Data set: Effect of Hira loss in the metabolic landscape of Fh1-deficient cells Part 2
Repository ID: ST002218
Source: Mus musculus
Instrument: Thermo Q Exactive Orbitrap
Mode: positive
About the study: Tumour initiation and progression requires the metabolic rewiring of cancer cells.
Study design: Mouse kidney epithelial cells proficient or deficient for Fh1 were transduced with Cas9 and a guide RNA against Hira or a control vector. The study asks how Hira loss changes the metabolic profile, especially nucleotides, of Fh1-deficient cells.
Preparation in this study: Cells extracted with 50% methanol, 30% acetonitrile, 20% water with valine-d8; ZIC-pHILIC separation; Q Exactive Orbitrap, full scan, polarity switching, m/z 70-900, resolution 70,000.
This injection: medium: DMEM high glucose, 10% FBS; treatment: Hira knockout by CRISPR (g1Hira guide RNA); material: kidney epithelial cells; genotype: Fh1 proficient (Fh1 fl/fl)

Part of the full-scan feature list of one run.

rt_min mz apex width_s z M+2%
19.28 425.214 9.7e4 88 - -
19.34 98.984 8.6e5 6 - -
19.34 88.076 6.4e5 14 - -
19.34 284.889 9.3e4 51 - -
19.36 275.103 1.3e5 105 - -
19.36 143.107 9.7e4 180 - -
19.38 262.907 1.0e5 101 - -
19.40 212.066 1.2e5 32 - -
19.40 127.075 1.2e5 64 - -
19.47 329.025 9.3e4 37 - -
19.51 98.984 8.8e5 10 - -
19.53 142.948 4.1e5 235 - -
19.53 348.028 1.4e5 287 - -
19.53 212.181 1.4e5 14 - -
19.53 144.066 1.2e5 121 - -
19.55 212.124 1.4e5 13 - -
19.60 158.165 3.0e5 58 - -
19.60 212.131 1.0e5 9 - -
19.64 300.195 2.3e5 64 - -
19.66 98.984 8.4e5 9 - -
19.68 88.076 6.5e5 17 - -
19.70 212.112 9.5e4 28 - -
19.72 98.984 9.6e5 18 - -
19.72 162.076 1.2e5 96 - -
19.75 111.067 1.4e5 116 - -
19.77 212.008 1.5e5 24 - -
19.83 140.971 3.0e5 166 - -
19.85 179.128 9.7e4 110 - -
19.90 305.251 7.3e5 255 1 -
19.90 212.012 1.3e5 19 - -
19.92 212.123 9.8e4 8 - -
19.96 88.076 7.0e5 21 1 -
19.96 130.050 1.3e5 182 - -
19.98 656.252 1.5e5 50 - -
19.98 220.177 9.7e4 199 - -
20.00 212.127 1.8e5 14 - -
20.00 212.072 1.0e5 21 - -
20.02 423.183 3.4e5 68 - -
20.02 212.118 1.1e5 14 - -
20.05 98.984 8.2e5 6 - -
20.09 445.165 4.1e5 78 1 -
20.13 88.076 6.2e5 13 - -
20.13 212.081 2.2e5 82 - -
20.15 280.163 9.7e4 70 - -
20.19 212.064 2.0e5 13 - -
20.19 212.009 1.5e5 46 - -
20.19 212.112 1.2e5 17 - -
20.19 212.074 1.1e5 32 - -
20.19 212.182 1.1e5 12 - -
20.19 212.117 1.1e5 18 - -
20.26 212.103 4.5e5 86 - -
20.28 382.200 1.7e5 55 - -
20.28 212.179 1.6e5 61 - -
20.28 119.040 1.2e5 86 - -
20.30 271.143 2.6e5 23 - -
20.32 143.040 4.4e5 107 - -
20.32 123.040 3.7e5 162 - -
20.32 164.067 2.6e5 143 - -
20.32 193.095 2.2e5 48 - -
20.32 270.148 1.4e5 61 - -
20.32 218.949 1.3e5 149 - -
20.32 220.938 1.1e5 127 - -
20.34 98.984 8.6e5 26 - -
20.34 212.078 1.1e5 47 - -
20.36 97.991 1.1e5 152 - -
20.39 88.076 5.4e5 11 - -
20.39 177.112 1.5e5 223 - -
20.41 102.091 5.7e5 252 - -
20.45 236.113 1.7e5 217 - -
20.49 168.069 1.1e5 38 - -
20.51 88.076 4.7e5 6 - -
20.53 462.146 1.6e5 169 - -
20.56 212.177 1.2e5 29 - -
20.60 127.075 1.2e5 110 - -
20.64 88.076 5.1e5 8 - -
20.64 152.128 2.0e5 191 - -
20.64 197.017 1.1e5 79 - -
20.66 81.017 9.3e4 38 - -
20.73 143.040 3.9e5 42 - -
20.73 139.018 1.9e5 169 - -
20.75 98.984 7.9e5 15 - -
20.79 200.172 4.4e5 228 - -
20.79 288.225 3.3e5 238 - -
20.81 98.984 8.4e5 5 - -
20.81 537.165 1.0e5 32 - -
20.87 212.087 4.8e5 194 - -
20.90 374.063 1.4e5 28 - -
20.90 830.945 1.3e5 14 - -
20.90 122.060 1.0e5 55 - -
20.92 830.779 1.2e5 6 - -
20.94 767.258 1.1e5 5 - -
20.94 141.091 1.0e5 171 - -
20.94 219.983 9.3e4 108 - -
20.96 212.106 4.9e5 171 - -
20.98 831.112 2.8e5 13 - -
20.98 308.091 1.2e5 82 - -
20.98 139.050 1.2e5 96 - -
20.98 112.112 1.1e5 37 - -
20.98 831.447 1.1e5 11 - -
21.00 98.984 9.1e5 10 - -
21.00 212.084 6.0e5 192 - -
21.00 195.088 3.9e5 186 - -
21.00 287.149 2.4e5 188 - -
21.00 212.109 2.0e5 129 - -
21.00 372.066 1.3e5 20 - -
21.02 212.112 1.0e5 10 - -
21.02 212.071 1.0e5 38 - -
21.02 169.122 9.9e4 110 - -
21.04 212.062 1.2e5 45 - -
21.04 151.112 1.1e5 138 - -
21.06 111.117 9.7e5 293 - -
21.06 406.222 1.7e5 19 - -
21.06 831.362 1.1e5 18 - -
21.09 98.984 9.5e5 5 - -
21.09 468.389 1.1e5 9 - -
21.09 482.405 9.9e4 15 - -
21.11 220.133 1.9e5 23 - -
21.11 831.196 1.4e5 20 - -
21.11 424.363 1.1e5 10 - -
21.13 212.127 1.6e5 41 - -
21.13 212.011 1.4e5 50 - -
21.13 316.188 1.1e5 24 - -
21.15 329.159 7.5e5 13 1 -
21.15 420.259 5.5e5 13 1 -
21.15 506.296 2.4e5 13 1 -
21.15 448.290 1.8e5 13 1 -
21.15 438.379 1.6e5 13 - -
21.15 212.065 1.5e5 28 - -
21.15 161.096 1.3e5 22 - -
21.17 361.222 1.0e6 11 1 -
21.17 98.984 9.6e5 8 - -
21.17 378.248 5.9e5 13 1 -
21.17 441.188 2.8e5 11 - -
21.17 267.172 1.4e5 13 - -
21.17 434.274 1.2e5 14 - -
21.17 185.081 1.2e5 20 - -
21.17 380.337 1.1e5 10 - -
21.17 490.301 1.0e5 8 - -
21.19 251.175 2.1e5 32 - -
21.19 259.154 2.1e5 15 - -
21.19 273.097 1.5e5 20 - -
21.19 383.204 1.4e5 11 - -
21.19 394.353 1.3e5 10 - -
21.19 116.071 1.3e5 282 - -
21.19 408.368 9.6e4 11 - -
21.21 209.165 1.1e5 31 - -
21.21 452.394 1.0e5 9 - -
21.23 310.235 2.0e5 13 - -
21.23 360.238 1.1e5 18 - -
21.25 247.227 2.3e5 28 - -
21.25 316.248 1.2e5 9 - -
21.25 111.008 1.2e5 27 - -
21.25 230.248 9.4e4 13 - -
21.28 139.003 1.5e5 20 - -
21.28 336.310 1.4e5 10 - -
21.28 212.180 1.2e5 32 - -
21.28 237.196 1.2e5 42 - -
21.28 350.326 1.1e5 20 - -
21.30 275.258 1.7e5 33 - -
21.30 244.227 1.4e5 19 - -
21.30 213.076 1.0e5 32 - -
21.32 290.186 2.3e5 22 - -
21.32 280.162 1.3e5 26 - -
21.34 388.227 4.4e5 18 1 -
21.34 258.279 2.2e5 14 - -
21.34 269.138 2.1e5 19 - -
21.34 278.211 1.5e5 18 - -
21.34 292.284 9.2e4 17 - -
21.36 208.170 5.7e5 20 1 -
21.36 280.263 9.2e4 17 - -
21.42 205.086 1.5e5 27 - -
21.42 212.066 1.1e5 15 - -
21.51 220.169 2.8e5 15 - -
21.53 98.984 9.0e5 23 - -
21.53 88.076 8.2e5 94 - -
21.53 114.066 5.3e5 234 - -
21.53 200.201 2.0e5 13 - -
21.53 214.216 9.5e4 12 - -
21.55 202.180 2.1e5 78 - -
21.55 228.232 1.7e5 17 - -
21.60 831.279 1.2e5 9 - -
21.70 83.060 1.0e6 41 - -
21.72 98.984 8.3e5 20 - -
21.72 830.946 1.1e5 29 - -
21.89 405.188 1.6e5 24 - -
21.96 212.109 1.4e5 92 - -
21.98 372.232 8.8e5 31 - -
21.98 404.187 6.5e5 34 - -
22.00 151.032 5.9e5 25 - -
22.02 98.984 8.2e5 5 - -
22.02 212.118 2.5e5 45 - -
22.02 127.075 9.4e4 34 - -
22.06 373.235 2.5e5 32 - -
22.08 98.984 8.3e5 14 - -
22.15 212.125 1.0e5 27 - -
22.32 212.066 1.0e5 13 - -
22.34 212.064 1.1e5 29 - -
22.38 88.076 7.1e5 9 - -
22.38 212.060 9.8e4 6 - -
22.42 431.198 4.5e5 50 1 -
